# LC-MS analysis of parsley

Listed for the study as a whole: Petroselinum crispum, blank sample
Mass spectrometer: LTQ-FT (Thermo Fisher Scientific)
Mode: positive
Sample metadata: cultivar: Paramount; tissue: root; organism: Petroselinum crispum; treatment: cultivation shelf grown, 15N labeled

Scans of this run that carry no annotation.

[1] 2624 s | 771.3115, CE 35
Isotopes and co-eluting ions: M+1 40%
753.5724	100
752.9329	43
739.5732	17
647.2490	11
646.5514	10
609.4642	33
591.2853	31
579.6628	10
561.3481	13
251.2448	20

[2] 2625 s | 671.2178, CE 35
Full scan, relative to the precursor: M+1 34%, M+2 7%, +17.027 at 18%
663.4507	8
654.2693	20
653.4449	18
652.6232	7
627.5413	8
496.4359	28
495.3877	100
347.1608	8
334.2850	17
333.3779	21

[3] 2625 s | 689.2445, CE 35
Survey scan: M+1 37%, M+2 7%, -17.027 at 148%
671.4456	100
670.4024	89
647.5718	38
627.2448	46
624.6669	29
607.4896	52
526.5969	22
519.1716	24
411.1740	24
358.8445	23

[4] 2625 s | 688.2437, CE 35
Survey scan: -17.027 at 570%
676.6609	30
670.3629	78
669.5618	55
657.7208	26
626.4496	51
625.4739	100
604.4861	24
555.5446	23
518.5450	31
507.5834	33

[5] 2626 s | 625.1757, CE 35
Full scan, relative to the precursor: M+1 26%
607.3976	21
606.4606	7
563.2907	3
487.3859	3
463.2134	19
395.2251	4
313.1010	19
301.1423	100
295.2176	14
286.1069	5

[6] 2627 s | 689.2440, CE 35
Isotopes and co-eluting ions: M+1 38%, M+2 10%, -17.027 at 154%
672.1038	19
670.9645	100
653.1437	14
649.3961	11
645.4269	42
635.3654	22
625.0529	18
607.4508	16
589.1393	13
527.4260	14

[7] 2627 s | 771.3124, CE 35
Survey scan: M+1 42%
754.4069	100
753.3925	32
741.7908	11
664.5234	10
610.6869	16
609.2512	13
561.2937	17
511.5731	19
252.1689	13
251.1951	34

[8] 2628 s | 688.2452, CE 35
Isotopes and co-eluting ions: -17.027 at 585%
676.1592	35
670.4197	44
669.4466	77
643.4996	20
634.6650	29
626.4147	100
625.0643	36
580.3770	23
547.4333	21
508.2547	19

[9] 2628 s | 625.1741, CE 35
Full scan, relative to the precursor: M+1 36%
607.3542	30
606.2582	11
589.3322	4
487.3475	6
463.2039	24
395.3430	7
313.0945	23
301.1780	100
295.1606	13
285.8670	6

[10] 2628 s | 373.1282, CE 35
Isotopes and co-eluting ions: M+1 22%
355.0755	100
349.7606	15
342.9210	10
337.0808	12
332.0992	66
329.1150	7
327.3114	10
311.2529	7
309.2320	7
207.1606	11

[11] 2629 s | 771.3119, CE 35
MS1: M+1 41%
754.4016	100
753.3126	29
740.4230	56
722.4852	14
610.4902	30
592.4036	20
591.6133	11
574.6956	17
252.0230	19
251.1022	42

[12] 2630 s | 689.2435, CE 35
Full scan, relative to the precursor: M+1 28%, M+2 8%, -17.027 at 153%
679.5649	28
671.3683	100
670.3711	71
653.2210	24
646.8911	23
645.3555	38
626.6794	22
624.9492	29
559.3564	23
520.5245	20

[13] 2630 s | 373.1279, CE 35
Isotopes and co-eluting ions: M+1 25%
363.4027	9
357.3376	8
355.3107	74
345.3505	8
343.3264	22
337.1672	17
332.0935	100
311.2623	10
309.1143	18
308.0432	11

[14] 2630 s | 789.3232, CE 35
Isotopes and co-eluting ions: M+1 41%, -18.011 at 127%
778.6172	18
772.4810	100
771.3307	37
759.6113	26
757.6147	19
754.3812	20
749.6445	12
742.1907	19
519.3013	16
251.1734	66

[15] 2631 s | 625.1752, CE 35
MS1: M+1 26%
607.3061	47
606.1589	10
581.1837	18
463.2887	17
456.7654	10
395.3643	13
313.0399	23
301.1571	100
295.1190	8
286.0492	9

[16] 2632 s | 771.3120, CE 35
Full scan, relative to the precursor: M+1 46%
760.9117	22
754.2993	100
753.4515	67
728.9215	18
706.3156	22
609.3974	22
591.3058	18
532.3032	18
494.5567	16
251.1680	48

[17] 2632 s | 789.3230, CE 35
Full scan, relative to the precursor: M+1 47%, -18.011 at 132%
772.3297	71
771.6844	20
761.6018	17
754.2955	23
741.8555	14
721.0253	20
660.0130	16
595.4432	20
252.2511	20
251.2014	100

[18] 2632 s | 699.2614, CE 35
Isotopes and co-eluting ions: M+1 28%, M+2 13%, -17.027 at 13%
681.3167	95
680.3937	100
655.1481	90
615.2236	25
611.4406	22
590.2993	22
568.6631	24
537.2758	29
519.2266	23
309.3195	52

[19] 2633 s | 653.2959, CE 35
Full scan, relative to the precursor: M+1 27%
635.3302	7
634.5602	10
521.2614	100
520.4307	10
473.1014	4
359.0844	19
341.2950	16
235.1476	6
221.0965	6
203.1140	4

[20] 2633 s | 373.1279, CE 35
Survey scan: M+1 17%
355.3283	100
343.2081	13
337.1714	9
332.0527	91
330.6686	8
327.2517	15
309.1573	9
307.2715	15
219.1302	9
136.9136	10

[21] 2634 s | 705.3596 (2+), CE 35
1089.6682	38
1088.7152	14
959.5827	24
951.6618	20
829.5397	14
667.6392	100
666.8692	42
658.6655	59
657.9107	26
653.3448	20

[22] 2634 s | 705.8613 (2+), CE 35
1089.6427	32
959.6024	22
951.7360	20
829.5091	18
696.6898	17
668.0782	24
667.3596	100
659.0207	22
658.3959	58
653.3460	13

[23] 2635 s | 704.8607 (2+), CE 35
1089.6274	27
1088.5667	15
959.5483	18
958.5664	9
951.7757	14
829.5421	15
828.5535	10
667.2269	100
658.3562	51
653.1376	17

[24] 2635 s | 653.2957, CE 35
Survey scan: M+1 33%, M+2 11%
635.4118	8
607.2271	4
521.2603	100
520.1823	9
359.1177	16
341.0469	13
323.3013	5
235.2304	8
221.2024	4
203.0892	4

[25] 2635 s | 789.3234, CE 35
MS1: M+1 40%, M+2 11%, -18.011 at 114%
772.5064	100
771.8244	74
754.6972	28
754.0195	67
742.3464	24
589.1955	24
413.3904	42
341.2374	26
252.1946	40
251.2037	62

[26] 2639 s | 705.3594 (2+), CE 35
1089.5767	35
959.6326	20
958.7776	14
951.6442	20
829.5275	15
667.6289	100
666.8943	42
659.0573	16
658.3443	68
653.3492	18

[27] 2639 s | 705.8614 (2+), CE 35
1089.5786	35
960.6485	16
959.6118	25
951.7053	19
829.5569	23
696.7147	17
667.7428	100
667.1063	49
659.1495	24
658.3905	54

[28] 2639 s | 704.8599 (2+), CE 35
1089.7358	35
1088.9189	34
959.7298	29
958.6961	24
951.7508	21
829.5859	22
667.5574	100
666.8884	87
658.5154	74
657.8954	51

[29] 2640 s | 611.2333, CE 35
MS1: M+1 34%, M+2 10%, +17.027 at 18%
593.2891	58
592.4402	37
581.3541	54
580.2310	100
567.2405	30
539.3055	62
481.0717	27
480.1039	37
464.2118	31
333.0750	20

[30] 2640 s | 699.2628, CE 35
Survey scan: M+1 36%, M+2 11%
681.3928	26
680.3776	37
655.3061	100
648.3472	5
613.4077	47
611.3019	50
566.0883	6
451.2764	19
407.3416	22
309.2596	7
